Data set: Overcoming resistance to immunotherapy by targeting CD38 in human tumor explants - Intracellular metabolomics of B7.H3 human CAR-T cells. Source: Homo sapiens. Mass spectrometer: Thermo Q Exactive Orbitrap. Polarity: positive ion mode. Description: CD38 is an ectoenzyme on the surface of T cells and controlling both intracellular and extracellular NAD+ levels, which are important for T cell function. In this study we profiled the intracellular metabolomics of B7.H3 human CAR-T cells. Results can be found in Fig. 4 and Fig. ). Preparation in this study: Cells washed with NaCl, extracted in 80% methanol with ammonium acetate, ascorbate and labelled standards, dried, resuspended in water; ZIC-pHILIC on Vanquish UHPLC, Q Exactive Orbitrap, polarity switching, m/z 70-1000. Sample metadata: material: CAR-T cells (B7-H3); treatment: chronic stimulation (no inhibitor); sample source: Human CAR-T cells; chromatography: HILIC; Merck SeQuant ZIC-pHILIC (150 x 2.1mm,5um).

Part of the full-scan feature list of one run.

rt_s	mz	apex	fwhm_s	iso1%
492	328.106	2.2e5	10	-
492	195.113	2.0e5	14	-
493	351.082	5.4e5	23	-
494	358.125	9.7e5	41	-
494	159.077	4.7e5	20	-
494	314.085	2.1e5	14	-
494	174.071	2.0e5	10	-
495	174.063	1.6e6	10	-
495	171.064	1.5e6	12	-
495	149.027	1.1e6	9	-
495	77.027	3.4e5	12	-
495	173.067	2.8e5	10	-
495	171.070	2.5e5	10	-
495	78.037	2.3e5	10	-
495	107.066	2.1e5	10	-
496	194.049	6.8e5	9	-
496	419.164	2.8e5	12	-
497	286.104	6.6e5	31	-
497	172.116	6.1e5	237	-
497	269.077	4.8e5	20	-
497	376.085	4.2e5	20	-
497	164.067	3.9e5	54	-
497	291.119	3.3e5	28	-
497	172.075	2.5e5	9	-
497	312.977	2.5e5	22	-
497	153.102	2.2e5	22	-
498	158.056	8.7e5	13	-
498	247.129	4.4e5	13	-
498	251.096	2.3e5	72	-
498	218.988	2.3e5	17	-
498	318.080	2.2e5	27	-
500	163.072	7.7e5	14	-
500	307.040	3.7e5	8	-
501	137.035	1.8e6	12	-
501	271.093	1.1e6	15	13
501	202.069	6.2e5	7	-
501	180.094	6.1e5	12	-
501	121.040	2.8e5	12	-
501	395.018	2.4e5	17	-
502	169.061	1.3e6	12	15
502	258.064	3.1e5	8	-
502	228.050	3.0e5	12	-
502	179.082	2.7e5	31	-
503	134.081	1.1e6	10	-
503	209.004	1.1e6	20	-
503	227.066	7.4e5	20	-
503	235.093	6.9e5	13	-
503	196.061	5.3e5	15	-
503	204.087	5.3e5	22	-
503	181.084	4.7e5	9	-
503	287.087	3.9e5	21	-
503	151.050	3.9e5	10	-
503	88.039	3.8e5	12	-
503	391.175	2.9e5	10	-
503	177.088	2.6e5	18	-
504	244.092	1.8e6	13	11
504	296.098	8.1e5	17	-
504	279.059	5.3e5	9	-
504	278.106	4.9e5	18	-
504	114.055	4.5e5	16	-
504	144.066	4.4e5	20	-
504	354.103	4.3e5	51	-
504	242.077	3.8e5	17	-
504	376.135	3.5e5	32	-
504	397.033	2.1e5	8	-
505	205.068	1.2e6	10	-
505	247.058	7.7e5	9	-
505	324.110	4.2e5	7	-
505	160.061	4.0e5	15	-
505	284.982	3.1e5	12	-
507	211.019	7.4e5	10	-
507	333.060	6.8e5	7	-
507	269.040	2.3e5	8	-
507	224.977	2.3e5	17	-
507	437.034	2.2e5	5	-
508	303.049	1.3e6	8	-
508	333.093	1.1e6	12	14
508	228.098	1.1e6	14	-
508	328.105	8.3e5	8	-
508	129.066	7.6e5	16	-
508	259.093	7.6e5	15	-
508	181.008	6.5e5	10	-
508	297.098	6.1e5	8	-
508	305.098	5.1e5	20	-
508	181.061	5.1e5	12	-
508	295.114	4.1e5	49	-
508	319.023	4.1e5	6	-
508	303.082	3.9e5	14	-
508	407.023	3.8e5	8	-
508	302.053	3.6e5	8	-
508	260.077	3.5e5	37	-
508	359.109	3.2e5	14	-
508	403.147	2.5e5	12	-
508	327.109	2.4e5	7	-
508	183.099	2.3e5	13	-
508	356.099	2.2e5	7	-
508	406.027	2.1e5	5	-
509	326.089	1.5e6	9	-
509	199.072	9.5e5	13	-
509	331.044	7.7e5	8	-
509	112.039	5.6e5	15	-
509	150.066	4.5e5	10	-
509	247.140	3.6e5	10	-
509	273.072	3.1e5	16	-
509	325.031	2.9e5	6	-
509	349.124	2.4e5	12	-
509	315.082	2.3e5	14	-
509	332.098	2.1e5	18	-
509	281.068	2.0e5	6	-
509	347.019	2.0e5	9	-
509	330.048	2.0e5	8	-
510	174.088	1.5e6	13	-
510	226.071	8.8e5	9	-
510	354.084	4.0e5	9	-
510	325.093	3.3e5	10	-
510	208.061	2.3e5	7	-
511	220.082	9.4e5	65	-
511	248.124	8.5e5	20	-
511	357.141	6.0e5	13	-
511	238.082	3.8e5	13	-
511	332.146	3.5e5	33	-
511	166.050	3.1e5	12	-
511	440.177	3.1e5	9	-
511	115.076	3.0e5	64	-
511	125.035	2.9e5	10	-
511	211.108	2.9e5	16	-
511	166.061	2.8e5	8	-
511	241.082	2.7e5	28	-
511	266.064	2.4e5	14	-
511	260.124	2.2e5	9	-
511	226.108	2.2e5	13	-
511	171.040	2.1e5	14	-
511	197.092	2.0e5	35	-
512	328.078	1.1e6	9	-
512	248.076	8.9e5	18	-
512	190.071	8.9e5	15	-
512	410.083	8.8e5	12	-
512	282.118	6.8e5	9	-
512	176.092	5.7e5	22	-
512	208.082	5.3e5	10	-
512	258.061	4.5e5	16	-
512	261.072	4.3e5	13	-
512	264.108	3.2e5	10	-
512	244.071	3.1e5	8	-
512	313.176	2.9e5	31	-
512	388.105	2.8e5	8	-
512	272.088	2.5e5	39	-
512	350.060	2.4e5	12	-
512	383.218	2.4e5	20	-
513	166.071	1.7e6	28	-
513	257.077	1.3e6	17	12
513	191.067	1.3e6	29	-
513	215.066	1.3e6	9	-
513	172.061	8.7e5	14	-
513	202.071	8.4e5	16	-
513	302.098	8.0e5	9	-
513	322.077	6.2e5	32	-
513	338.342	5.8e5	15	-
513	276.072	5.5e5	20	-
513	262.092	4.4e5	21	-
513	294.082	4.3e5	26	-
513	195.062	4.1e5	14	-
513	213.094	3.7e5	17	-
513	261.061	3.7e5	21	-
513	243.098	3.6e5	10	-
513	276.196	3.2e5	57	-
513	188.056	3.0e5	15	-
513	201.040	2.9e5	13	-
513	402.068	2.9e5	10	-
513	162.040	2.7e5	17	-
513	178.035	2.6e5	13	-
513	225.072	2.5e5	16	-
513	264.072	2.4e5	25	-
513	172.024	2.4e5	10	-
513	242.066	2.2e5	29	-
513	255.061	2.1e5	13	-
513	346.124	2.1e5	21	-
513	333.082	2.1e5	17	-
515	230.114	1.9e6	16	12
515	307.066	9.0e5	18	-
515	246.108	8.6e5	13	-
515	278.087	7.0e5	20	-
515	336.022	6.7e5	7	-
515	218.066	6.6e5	24	-
515	303.069	6.6e5	12	-
515	263.000	5.9e5	14	-
515	229.130	5.8e5	14	-
515	257.048	5.6e5	9	-
515	195.077	5.6e5	17	-
515	348.055	3.8e5	6	-
515	160.024	3.6e5	10	-
515	231.050	3.4e5	9	-
515	266.087	3.1e5	22	-
515	386.120	2.6e5	16	-
515	155.034	2.5e5	30	-
515	235.030	2.4e5	17	-
515	110.024	2.0e5	18	-
516	148.061	1.5e6	28	-
516	146.045	7.4e5	17	-
516	164.056	6.4e5	18	-
